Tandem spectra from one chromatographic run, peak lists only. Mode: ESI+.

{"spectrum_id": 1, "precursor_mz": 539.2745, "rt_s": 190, "masses": [202.1123, 279.0918, 297.1015, 317.1438, 318.1337, 335.1536, 336.1582, 353.1636, 354.1709, 539.2735], "heights": [8, 12, 15, 43, 8, 100, 18, 71, 13, 11]}

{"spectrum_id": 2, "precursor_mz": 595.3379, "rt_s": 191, "masses": [317.1421, 318.1451, 320.1794, 323.1488, 335.1512, 336.1554, 353.1625, 354.1640, 539.2614, 595.3305], "heights": [49, 8, 5, 6, 100, 13, 50, 10, 8, 7]}

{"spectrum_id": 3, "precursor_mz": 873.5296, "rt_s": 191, "masses": [317.1432, 318.1480, 335.1530, 336.1562, 353.1646, 354.1680, 539.2676, 540.2689, 595.3276, 596.3267], "heights": [49, 10, 100, 16, 64, 12, 13, 6, 37, 13]}

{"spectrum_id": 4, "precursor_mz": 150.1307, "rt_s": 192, "masses": [134.0973, 135.1053, 136.1076, 150.1286], "heights": [7, 52, 7, 100]}

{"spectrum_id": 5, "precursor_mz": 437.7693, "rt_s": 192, "masses": [202.1153, 267.0862, 307.0196, 317.1425, 321.1643, 335.1619, 353.1682, 354.1705, 377.1983, 378.2116], "heights": [46, 30, 31, 40, 36, 59, 100, 36, 32, 34]}

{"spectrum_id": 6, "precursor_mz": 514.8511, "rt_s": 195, "masses": [123.1099, 193.1403, 202.1098, 284.1907, 302.1909, 312.2919, 332.1810, 362.8982, 457.2812, 514.8513], "heights": [9, 100, 27, 12, 23, 25, 32, 11, 10, 29]}

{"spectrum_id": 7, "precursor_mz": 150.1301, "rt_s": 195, "masses": [120.0804, 134.0958, 135.1051, 136.1070, 150.1287], "heights": [4, 14, 36, 7, 100]}

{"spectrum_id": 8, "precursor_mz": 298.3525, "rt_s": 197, "masses": [157.0262, 158.1912, 160.0763, 161.1345, 186.2240, 249.9966], "heights": [26, 73, 28, 28, 100, 25]}

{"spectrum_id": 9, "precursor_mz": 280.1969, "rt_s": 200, "masses": [152.1091, 165.0907, 194.0830, 195.0901, 196.0947, 224.1305, 225.1341, 251.1603, 280.1933], "heights": [2, 2, 2, 6, 1, 54, 7, 1, 100]}

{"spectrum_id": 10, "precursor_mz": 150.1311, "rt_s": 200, "masses": [120.0788, 134.0967, 135.1047, 136.1089, 150.1290], "heights": [1, 12, 47, 3, 100]}

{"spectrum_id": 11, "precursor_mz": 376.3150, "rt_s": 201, "masses": [123.1161, 128.1098, 264.1142, 302.1973, 311.2962, 312.3012, 313.2978, 368.3536, 369.3567, 370.3519], "heights": [12, 7, 5, 24, 100, 15, 3, 87, 16, 4]}

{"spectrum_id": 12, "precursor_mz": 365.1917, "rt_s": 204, "masses": [140.1108, 177.0255, 179.0097, 209.0522, 243.0992, 264.2543, 272.0936, 362.2353, 362.3341, 363.2399], "heights": [25, 29, 31, 26, 54, 26, 27, 100, 25, 34]}

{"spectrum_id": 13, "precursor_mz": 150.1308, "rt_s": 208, "masses": [122.0938, 134.0981, 135.1047, 136.1099, 137.1110, 150.1288], "heights": [2, 10, 56, 9, 2, 100]}

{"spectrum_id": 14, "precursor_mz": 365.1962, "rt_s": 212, "masses": [153.0548, 171.0660, 175.1421, 181.1228, 305.1704, 321.2115, 362.2508, 362.7376, 363.2510, 365.1921], "heights": [42, 42, 38, 44, 45, 57, 54, 37, 44, 100]}

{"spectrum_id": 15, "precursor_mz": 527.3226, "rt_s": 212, "masses": [211.1333, 228.1450, 246.1414, 357.1843, 358.1950, 365.1966, 381.2629, 382.2625, 465.3363, 525.3086], "heights": [38, 21, 36, 35, 19, 19, 100, 28, 24, 20]}

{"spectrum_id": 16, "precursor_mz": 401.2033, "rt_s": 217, "masses": [187.2209, 212.9742, 227.0359, 266.9940, 311.2975, 398.2811, 399.3084, 401.1976], "heights": [10, 5, 8, 8, 8, 12, 100, 77]}

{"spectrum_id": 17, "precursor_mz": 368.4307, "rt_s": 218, "masses": [156.1728, 164.1097, 256.3001, 257.3076, 266.9914, 312.1802, 313.1778], "heights": [100, 62, 84, 81, 38, 42, 74]}

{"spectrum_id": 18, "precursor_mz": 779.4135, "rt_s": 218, "masses": [280.9058, 355.2849, 401.1935, 402.2081, 477.2686, 506.3074, 508.3171, 509.2573, 735.4818, 777.5335], "heights": [4, 4, 10, 7, 4, 10, 3, 4, 9, 100]}

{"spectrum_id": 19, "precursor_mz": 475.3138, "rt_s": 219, "masses": [181.0599, 205.1338, 293.1755, 294.1841, 355.0926, 420.2879, 472.3181, 473.2011, 473.3475, 475.3110], "heights": [3, 14, 34, 6, 4, 4, 4, 4, 100, 49]}

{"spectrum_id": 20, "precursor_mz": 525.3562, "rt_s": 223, "masses": [216.1150, 281.1787, 291.1949, 292.1503, 341.2648, 342.2628, 465.3432, 522.3389, 523.2599, 525.3493], "heights": [1, 1, 3, 2, 8, 4, 2, 2, 4, 100]}

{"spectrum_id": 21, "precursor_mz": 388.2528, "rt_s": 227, "masses": [148.1100, 149.0937, 176.1065, 194.1162, 195.1257, 212.1308, 276.1224, 277.1230, 328.2224, 385.2942], "heights": [11, 10, 26, 32, 9, 15, 100, 20, 33, 11]}

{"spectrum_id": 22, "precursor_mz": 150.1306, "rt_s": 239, "masses": [120.0802, 122.1008, 134.0957, 135.1045, 136.1057, 150.1285], "heights": [2, 1, 12, 43, 7, 100]}

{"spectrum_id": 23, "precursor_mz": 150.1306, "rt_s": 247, "masses": [121.0843, 134.0981, 135.1059, 136.1101, 150.1292], "heights": [2, 11, 40, 7, 100]}

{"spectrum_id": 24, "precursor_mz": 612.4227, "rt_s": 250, "masses": [212.1186, 217.1104, 364.1819, 442.2755, 488.3012, 502.2346, 565.2585, 609.3516, 612.4145], "heights": [2, 1, 1, 1, 1, 1, 1, 1, 100]}

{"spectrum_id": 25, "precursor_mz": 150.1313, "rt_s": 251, "masses": [120.0839, 134.0961, 135.1054, 136.1095, 150.1289], "heights": [3, 14, 47, 7, 100]}

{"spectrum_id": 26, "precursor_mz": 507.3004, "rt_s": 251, "masses": [197.0835, 236.1285, 392.2058, 393.2079, 444.3077, 445.3078, 447.2693, 504.3288, 505.3336, 507.2930], "heights": [19, 9, 17, 8, 14, 9, 16, 100, 42, 51]}

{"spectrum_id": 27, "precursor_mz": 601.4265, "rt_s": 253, "masses": [153.0503, 171.0663, 279.0898, 353.1606, 421.2593, 422.2505, 447.2988, 521.3849, 543.3881, 599.3983], "heights": [12, 12, 56, 13, 100, 14, 13, 12, 28, 13]}

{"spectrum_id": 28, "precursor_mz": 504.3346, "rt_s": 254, "masses": [190.1223, 332.1856, 390.1885, 392.2036, 442.2967, 444.3051, 445.3080, 501.3712, 502.3150, 504.3281], "heights": [7, 14, 14, 13, 8, 43, 14, 22, 38, 100]}

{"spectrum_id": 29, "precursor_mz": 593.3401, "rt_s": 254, "masses": [262.1454, 358.1994, 418.2245, 471.3207, 478.2443, 530.3450, 531.3526, 590.3661, 591.3693, 593.3450], "heights": [21, 16, 24, 12, 15, 41, 23, 100, 72, 13]}

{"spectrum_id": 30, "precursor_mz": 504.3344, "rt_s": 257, "masses": [208.1356, 236.1297, 332.1842, 388.2485, 392.2036, 442.2894, 444.3080, 445.3122, 502.3165, 504.3290], "heights": [4, 9, 6, 4, 10, 7, 30, 7, 8, 100]}

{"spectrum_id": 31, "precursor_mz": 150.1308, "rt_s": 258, "masses": [120.0815, 121.0844, 134.0978, 135.1053, 136.1061, 150.1282], "heights": [6, 1, 11, 47, 5, 100]}

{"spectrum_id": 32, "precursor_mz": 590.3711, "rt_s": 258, "masses": [262.1547, 302.1404, 358.1904, 418.2120, 470.3190, 528.3262, 529.3373, 530.3405, 588.3477, 590.3666], "heights": [13, 10, 14, 13, 20, 17, 9, 56, 13, 100]}

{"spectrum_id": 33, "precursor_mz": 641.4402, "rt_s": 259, "masses": [335.2214, 639.4061, 641.4368], "heights": [1, 1, 100]}

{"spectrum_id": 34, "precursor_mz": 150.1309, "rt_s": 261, "masses": [118.0632, 120.0877, 122.0935, 134.0940, 135.1044, 136.1064, 148.1064, 150.1283], "heights": [1, 3, 2, 6, 54, 5, 1, 100]}

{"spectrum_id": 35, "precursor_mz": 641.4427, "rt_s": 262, "masses": [335.2155, 572.3214, 596.3779, 606.3971, 606.8845, 609.2896, 638.3937, 638.8910, 639.3792, 641.4343], "heights": [1, 1, 1, 2, 1, 1, 1, 1, 1, 100]}

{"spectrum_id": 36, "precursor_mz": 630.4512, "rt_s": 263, "masses": [157.1061, 308.1451, 447.2926, 448.2865, 572.3955, 575.3370, 627.3712, 628.1052, 628.4091, 628.9117], "heights": [7, 4, 3, 3, 4, 3, 3, 5, 100, 88]}

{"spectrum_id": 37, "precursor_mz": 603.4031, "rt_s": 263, "masses": [246.1490, 274.1491, 292.1574, 293.1600, 370.2035, 430.2197, 482.3212, 490.2375, 542.3450, 543.3528], "heights": [34, 32, 66, 17, 21, 59, 27, 32, 100, 35]}

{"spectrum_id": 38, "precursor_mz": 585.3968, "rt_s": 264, "masses": [317.1820, 361.2277, 404.2047, 421.2553, 422.2559, 473.2598, 516.3266, 517.3350, 583.3888, 583.8885], "heights": [9, 22, 10, 100, 43, 10, 24, 14, 10, 12]}

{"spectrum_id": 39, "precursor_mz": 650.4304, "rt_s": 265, "masses": [359.2123, 361.2194, 456.2847, 464.3113, 491.2446, 516.3258, 517.3354, 647.4655, 648.4694, 650.4323], "heights": [8, 12, 9, 16, 9, 17, 12, 100, 65, 19]}

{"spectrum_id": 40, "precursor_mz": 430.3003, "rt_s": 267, "masses": [318.1693, 319.1744, 320.1701, 374.2351, 427.3395, 428.3403, 430.2938], "heights": [21, 3, 1, 1, 6, 3, 100]}

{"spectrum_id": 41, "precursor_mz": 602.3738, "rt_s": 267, "masses": [246.1509, 256.1385, 274.1450, 292.1550, 370.1982, 430.2206, 482.3252, 542.3434, 543.3561, 602.3666], "heights": [10, 11, 17, 29, 11, 12, 16, 41, 22, 100]}

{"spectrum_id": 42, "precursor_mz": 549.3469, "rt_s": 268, "masses": [276.1609, 377.1944, 378.2234, 437.2105, 438.2198, 489.3195, 490.3261, 546.3748, 547.3776, 549.3392], "heights": [9, 17, 9, 25, 4, 34, 8, 21, 9, 100]}

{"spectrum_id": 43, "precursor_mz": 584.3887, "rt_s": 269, "masses": [311.1611, 335.2045, 367.2263, 421.2554, 422.2603, 423.2761, 519.2595, 521.3901, 581.4131, 584.3933], "heights": [14, 13, 12, 100, 15, 13, 59, 14, 25, 24]}

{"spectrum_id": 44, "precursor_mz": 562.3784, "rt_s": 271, "masses": [446.2569, 447.2560, 449.2146, 450.2300, 451.2263, 519.2598, 520.2607, 558.3765, 559.3882, 560.3921], "heights": [13, 10, 18, 7, 8, 100, 45, 20, 73, 33]}

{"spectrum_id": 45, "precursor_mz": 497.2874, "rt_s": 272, "masses": [335.2080, 385.1601, 441.2150, 442.2175, 443.2228, 459.2213, 493.8643, 494.2698, 495.3306, 497.2834], "heights": [1, 2, 18, 6, 1, 1, 1, 1, 1, 100]}

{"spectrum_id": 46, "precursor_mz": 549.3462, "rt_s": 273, "masses": [276.1655, 377.1927, 378.2256, 437.2170, 438.2489, 489.3194, 490.3279, 546.3780, 547.3787, 549.3441], "heights": [27, 33, 41, 29, 26, 53, 20, 68, 42, 100]}

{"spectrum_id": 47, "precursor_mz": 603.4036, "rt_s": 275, "masses": [223.1450, 325.2118, 353.2106, 409.2666, 437.3374, 521.3951, 522.3947, 543.3769, 544.3851, 603.3999], "heights": [19, 25, 17, 16, 18, 46, 21, 100, 31, 72]}

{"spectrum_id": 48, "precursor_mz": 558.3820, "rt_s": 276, "masses": [183.1012, 315.1886, 446.2545, 449.2182, 497.2770, 499.3189, 519.2668, 520.2887, 555.4292, 556.3844], "heights": [8, 6, 29, 17, 8, 7, 100, 15, 10, 5]}

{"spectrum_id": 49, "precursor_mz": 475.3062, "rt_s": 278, "masses": [251.0481, 252.0510, 307.1121, 308.1116, 309.1107, 363.1741, 364.1769, 365.1855, 419.2359, 473.3464], "heights": [82, 12, 89, 14, 6, 100, 29, 6, 7, 6]}

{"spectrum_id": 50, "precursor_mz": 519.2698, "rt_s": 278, "masses": [251.0426, 307.1184, 363.1721, 364.1788, 419.2343, 475.3100, 481.2477, 482.2459, 516.3265, 517.3522], "heights": [12, 13, 31, 14, 13, 12, 100, 20, 62, 13]}

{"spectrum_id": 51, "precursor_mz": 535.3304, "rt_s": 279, "masses": [251.0545, 279.1619, 307.1098, 363.1734, 425.2205, 441.2076, 475.3036, 477.3192, 497.2747, 535.3246], "heights": [7, 7, 9, 8, 13, 15, 8, 8, 45, 100]}

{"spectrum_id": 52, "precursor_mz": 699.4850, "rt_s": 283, "masses": [697.4114, 699.4774], "heights": [1, 100]}

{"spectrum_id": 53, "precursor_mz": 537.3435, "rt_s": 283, "masses": [363.1804, 423.1976, 424.1977, 441.2109, 477.3130, 478.3120, 495.2635, 497.2768, 535.3236, 537.3386], "heights": [11, 21, 18, 12, 29, 14, 23, 57, 100, 98]}

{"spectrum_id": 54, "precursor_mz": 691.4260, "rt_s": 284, "masses": [219.1748, 385.2473, 389.2529, 447.2896, 505.3276, 563.3777, 621.4129, 622.4257, 630.4135, 691.4164], "heights": [1, 1, 1, 3, 2, 1, 2, 2, 1, 100]}

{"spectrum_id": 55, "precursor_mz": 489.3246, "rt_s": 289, "masses": [265.0741, 377.1948, 378.2059, 392.2230, 449.3056, 460.3717, 486.3447, 486.5013, 487.3825, 489.3202], "heights": [6, 30, 7, 2, 2, 5, 2, 2, 4, 100]}

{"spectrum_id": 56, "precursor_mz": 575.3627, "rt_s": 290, "masses": [291.0822, 349.1707, 403.2094, 461.2983, 463.2398, 464.2644, 515.3327, 572.3857, 573.4326, 575.3592], "heights": [8, 10, 14, 24, 14, 13, 22, 14, 100, 69]}

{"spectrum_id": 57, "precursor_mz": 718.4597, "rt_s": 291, "masses": [288.1662, 316.1523, 598.4026, 599.4131, 655.4230, 656.4210, 658.4308, 659.4291, 716.4475, 718.4509], "heights": [20, 22, 26, 22, 27, 26, 82, 34, 29, 100]}

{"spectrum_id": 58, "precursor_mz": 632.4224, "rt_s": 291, "masses": [205.0877, 251.0935, 308.1506, 460.2660, 515.3284, 516.3303, 572.3918, 573.3915, 575.3553, 630.3984], "heights": [17, 32, 37, 48, 20, 24, 100, 52, 40, 42]}

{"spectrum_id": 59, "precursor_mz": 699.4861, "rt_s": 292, "masses": [334.1643, 352.1727, 549.3385, 567.3364, 632.4100, 633.4158, 634.4310, 635.3850, 643.4252, 699.4783], "heights": [8, 6, 6, 6, 23, 15, 5, 5, 6, 100]}

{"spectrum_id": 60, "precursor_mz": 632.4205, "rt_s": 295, "masses": [251.1021, 293.1730, 308.1538, 460.2661, 517.2862, 570.3841, 572.3932, 573.3901, 630.4042, 632.4144], "heights": [11, 21, 11, 16, 8, 9, 47, 20, 29, 100]}

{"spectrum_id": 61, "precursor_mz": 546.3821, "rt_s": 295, "masses": [225.0800, 377.1963, 432.2346, 434.2503, 437.2167, 489.3176, 490.3177, 543.4247, 544.3772, 546.3771], "heights": [6, 8, 6, 18, 8, 16, 5, 28, 16, 100]}

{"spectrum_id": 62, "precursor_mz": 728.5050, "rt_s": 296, "masses": [346.1713, 463.2974, 649.4786, 670.4327, 671.4553, 725.5123, 726.4664, 728.4987], "heights": [1, 1, 1, 1, 2, 1, 1, 100]}

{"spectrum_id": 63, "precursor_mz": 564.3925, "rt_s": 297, "masses": [151.0772, 179.0726, 197.0830, 307.2059, 391.2109, 392.2056, 451.2183, 503.3365, 504.3335, 505.3504], "heights": [44, 30, 27, 25, 60, 39, 39, 100, 65, 29]}

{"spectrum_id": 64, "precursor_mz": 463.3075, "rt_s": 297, "masses": [351.1799, 352.1808, 353.1949, 407.2398, 408.2436, 423.3162, 459.3163, 460.3286, 461.3376, 463.3033], "heights": [16, 2, 2, 2, 1, 1, 1, 2, 1, 100]}

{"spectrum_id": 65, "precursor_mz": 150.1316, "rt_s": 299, "masses": [120.0806, 134.0968, 135.1058, 136.1098, 150.1296], "heights": [2, 9, 43, 6, 100]}

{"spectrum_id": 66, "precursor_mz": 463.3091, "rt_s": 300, "masses": [261.2896, 351.1818, 353.1916, 421.3057, 423.2825, 424.3241, 459.3221, 460.3409, 461.3660, 463.3047], "heights": [2, 18, 9, 2, 4, 6, 2, 6, 4, 100]}

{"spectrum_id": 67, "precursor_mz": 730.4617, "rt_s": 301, "masses": [282.1520, 300.1633, 306.1703, 346.1642, 610.4083, 670.4340, 671.4478, 672.4457, 728.4979, 730.4550], "heights": [24, 35, 33, 32, 39, 54, 26, 40, 62, 100]}

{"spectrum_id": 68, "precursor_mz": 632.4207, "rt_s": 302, "masses": [248.1311, 266.1411, 267.1462, 284.1474, 293.1744, 460.2635, 477.3220, 491.3333, 563.3542, 632.4218], "heights": [65, 59, 17, 25, 82, 25, 53, 20, 43, 100]}

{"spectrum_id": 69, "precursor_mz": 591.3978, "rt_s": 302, "masses": [349.1315, 367.1388, 368.1374, 461.2502, 479.2625, 480.2664, 481.2678, 517.3205, 535.3317, 588.3704], "heights": [3, 24, 5, 9, 100, 22, 10, 4, 6, 3]}

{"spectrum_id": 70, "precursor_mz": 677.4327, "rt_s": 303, "masses": [393.1537, 505.2765, 506.2800, 547.2918, 562.3386, 565.3052, 566.2947, 617.4052, 618.4052, 677.4258], "heights": [10, 40, 13, 9, 9, 19, 9, 72, 29, 100]}

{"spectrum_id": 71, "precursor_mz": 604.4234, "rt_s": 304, "masses": [319.1216, 431.2492, 432.2475, 491.2661, 492.2597, 543.3638, 544.3678, 546.3718, 601.4608, 602.4684], "heights": [31, 66, 25, 69, 21, 100, 48, 22, 92, 58]}

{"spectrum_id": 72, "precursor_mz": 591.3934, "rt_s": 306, "masses": [136.1136, 137.1173, 349.1290, 367.1353, 461.2490, 479.2592, 480.2641, 481.2732, 589.4164, 591.3879], "heights": [6, 3, 2, 3, 6, 22, 7, 2, 2, 100]}

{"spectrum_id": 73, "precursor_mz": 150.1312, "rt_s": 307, "masses": [120.0816, 134.0975, 135.1050, 136.1090, 150.1295], "heights": [2, 12, 52, 5, 100]}

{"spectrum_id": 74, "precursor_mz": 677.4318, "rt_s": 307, "masses": [393.1483, 477.3168, 505.2731, 506.2859, 565.2908, 617.4037, 618.4026, 674.4622, 675.4589, 677.4227], "heights": [15, 31, 31, 12, 12, 66, 31, 20, 19, 100]}

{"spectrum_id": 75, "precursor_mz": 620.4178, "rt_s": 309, "masses": [289.1971, 317.1913, 335.1998, 555.4417, 560.4008, 561.3981, 617.4614, 618.3989, 618.6225, 620.4130], "heights": [13, 18, 23, 15, 30, 13, 12, 39, 13, 100]}

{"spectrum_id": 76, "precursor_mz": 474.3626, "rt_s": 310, "masses": [153.0551, 171.0672, 360.2144, 361.2001, 362.2299, 363.2358, 365.1973, 417.2913, 472.3407, 474.3560], "heights": [1, 2, 2, 1, 18, 5, 3, 1, 5, 100]}

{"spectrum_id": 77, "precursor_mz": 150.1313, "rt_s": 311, "masses": [120.0811, 122.0948, 134.0971, 135.1056, 136.1089, 150.1293], "heights": [5, 1, 10, 50, 7, 100]}

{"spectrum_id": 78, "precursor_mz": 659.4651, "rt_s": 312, "masses": [246.1511, 274.1452, 292.1570, 374.1580, 426.2633, 486.2798, 538.3873, 546.3031, 598.4075, 599.4104], "heights": [38, 41, 65, 23, 33, 61, 22, 33, 100, 37]}

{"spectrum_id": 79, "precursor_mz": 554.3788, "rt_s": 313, "masses": [220.1376, 248.1293, 249.1347, 266.1419, 267.1453, 391.2786, 443.2937, 444.2926, 551.3285, 552.6449], "heights": [18, 100, 28, 62, 70, 23, 19, 18, 47, 18]}

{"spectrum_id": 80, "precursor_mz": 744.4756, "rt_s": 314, "masses": [300.1592, 318.1710, 379.2231, 491.3465, 625.4482, 663.4945, 684.4447, 685.4736, 686.4787, 744.4723], "heights": [24, 16, 38, 36, 15, 19, 24, 100, 27, 37]}

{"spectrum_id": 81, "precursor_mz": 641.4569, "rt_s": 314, "masses": [248.1292, 305.1680, 317.1810, 335.1961, 365.1917, 460.2656, 477.3188, 478.3198, 572.3912, 573.3905], "heights": [8, 9, 13, 8, 8, 11, 100, 48, 59, 21]}

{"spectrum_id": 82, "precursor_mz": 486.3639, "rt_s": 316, "masses": [262.1057, 374.2309, 375.2340, 376.2347, 486.3572], "heights": [3, 25, 5, 1, 100]}

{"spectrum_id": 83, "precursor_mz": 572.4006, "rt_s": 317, "masses": [202.1241, 248.1265, 266.1397, 288.1228, 400.2432, 401.2483, 460.2636, 461.2836, 512.3676, 513.3740], "heights": [38, 64, 47, 27, 81, 23, 100, 38, 92, 24]}

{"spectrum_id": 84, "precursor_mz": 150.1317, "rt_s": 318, "masses": [120.0790, 134.0949, 135.1039, 136.1063, 148.1081, 150.1283], "heights": [2, 12, 52, 6, 1, 100]}

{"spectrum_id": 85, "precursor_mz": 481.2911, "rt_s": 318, "masses": [194.1126, 292.1199, 348.1837, 349.1919, 366.1983, 367.1985, 374.2317, 478.3221, 479.3680, 481.2843], "heights": [4, 8, 9, 6, 12, 4, 8, 11, 67, 100]}

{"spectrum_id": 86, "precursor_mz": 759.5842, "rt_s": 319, "masses": [195.1416, 255.1661, 293.1704, 391.2812, 588.3494, 644.4089, 698.4677, 700.4709, 701.4778, 757.5087], "heights": [31, 24, 72, 63, 56, 30, 29, 100, 33, 58]}

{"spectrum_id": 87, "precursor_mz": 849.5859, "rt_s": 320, "masses": [212.1202, 279.0878, 673.4614, 674.4666, 734.4902, 785.5830, 786.5855, 845.6093, 846.6105, 847.6099], "heights": [23, 28, 23, 20, 24, 29, 20, 80, 100, 34]}

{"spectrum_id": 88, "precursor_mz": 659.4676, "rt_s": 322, "masses": [223.1465, 269.1504, 335.2642, 353.2084, 443.3193, 465.3291, 487.3108, 577.4557, 599.4365, 600.4399], "heights": [24, 38, 12, 34, 19, 26, 25, 25, 100, 37]}

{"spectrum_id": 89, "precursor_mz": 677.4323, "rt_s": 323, "masses": [239.0913, 279.0890, 297.0970, 505.2747, 617.4005, 618.4000, 619.4106, 674.4606, 675.4637, 677.4264], "heights": [28, 39, 18, 23, 40, 20, 19, 37, 22, 100]}

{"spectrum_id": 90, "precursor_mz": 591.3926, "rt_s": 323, "masses": [213.0784, 419.2354, 479.2596, 480.2568, 481.2722, 482.2746, 531.3612, 533.3765, 535.3215, 591.3837], "heights": [2, 3, 16, 4, 7, 2, 3, 2, 3, 100]}

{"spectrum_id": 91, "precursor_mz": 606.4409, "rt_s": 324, "masses": [258.1512, 276.1611, 277.1611, 304.1553, 305.1572, 322.1653, 323.1696, 416.2754, 434.2896, 435.2916], "heights": [6, 33, 5, 22, 5, 100, 19, 5, 23, 9]}

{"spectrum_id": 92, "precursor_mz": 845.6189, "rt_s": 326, "masses": [279.0886, 297.0981, 561.3386, 673.4669, 674.4654, 733.4818, 734.4944, 785.5855, 842.6450, 845.6093], "heights": [23, 15, 21, 23, 14, 24, 12, 27, 12, 100]}

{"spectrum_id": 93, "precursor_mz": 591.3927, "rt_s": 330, "masses": [211.0641, 307.1197, 419.2439, 420.2490, 479.2597, 531.3650, 532.3749, 533.3768, 589.4091, 591.3879], "heights": [13, 7, 24, 6, 20, 49, 11, 12, 7, 100]}

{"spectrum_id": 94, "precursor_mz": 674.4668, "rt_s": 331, "masses": [225.0794, 335.2152, 421.2530, 433.2570, 493.2759, 545.3777, 605.4006, 606.4031, 607.4044, 671.5140], "heights": [9, 8, 6, 12, 10, 24, 100, 47, 14, 6]}

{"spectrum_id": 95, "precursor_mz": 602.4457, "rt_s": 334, "masses": [225.0790, 378.1895, 433.2582, 488.3001, 490.3126, 491.3200, 493.2780, 545.3815, 600.4206, 602.4410], "heights": [11, 6, 8, 5, 21, 7, 12, 15, 9, 100]}

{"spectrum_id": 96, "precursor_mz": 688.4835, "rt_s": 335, "masses": [205.0840, 251.0905, 514.3103, 516.3254, 626.4419, 627.4373, 628.4506, 631.4230, 686.4590, 688.4753], "heights": [14, 19, 25, 17, 55, 19, 36, 26, 59, 100]}

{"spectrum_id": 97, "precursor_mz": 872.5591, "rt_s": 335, "masses": [326.1755, 344.1868, 372.1765, 390.1946, 619.4258, 791.5682, 812.5281, 813.5616, 814.5629, 872.5549], "heights": [51, 29, 42, 41, 26, 32, 39, 100, 39, 69]}

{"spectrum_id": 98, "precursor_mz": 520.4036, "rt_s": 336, "masses": [295.1166, 407.2422, 408.2445, 409.2489], "heights": [12, 100, 26, 5]}

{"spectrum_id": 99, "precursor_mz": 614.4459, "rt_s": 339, "masses": [372.1743, 390.1861, 391.1916, 428.2359, 446.2471, 502.3110, 503.3146, 504.3159, 558.3739, 614.4376], "heights": [2, 10, 2, 1, 1, 32, 10, 2, 1, 100]}

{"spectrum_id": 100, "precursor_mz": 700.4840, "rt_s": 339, "masses": [274.1445, 320.1519, 375.1895, 416.2043, 459.3152, 528.3287, 588.3484, 589.3793, 640.4528, 641.4586], "heights": [39, 66, 51, 40, 69, 99, 71, 69, 100, 64]}

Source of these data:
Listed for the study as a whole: unidentified soil organisms, unidentified plant colonizing microorganisms
Acquired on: micrOTOF-Q II
Preparation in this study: Swabs soaked in ethyl acetate used to sample plant surfaces and soil; extracts analysed by LC-MS on a micrOTOF-Q II.
Extract: ethyl acetate
Material: leaf swab
Data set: Tomato Plant 3D Swabs with controls
Keywords: plants, microbiome, soil
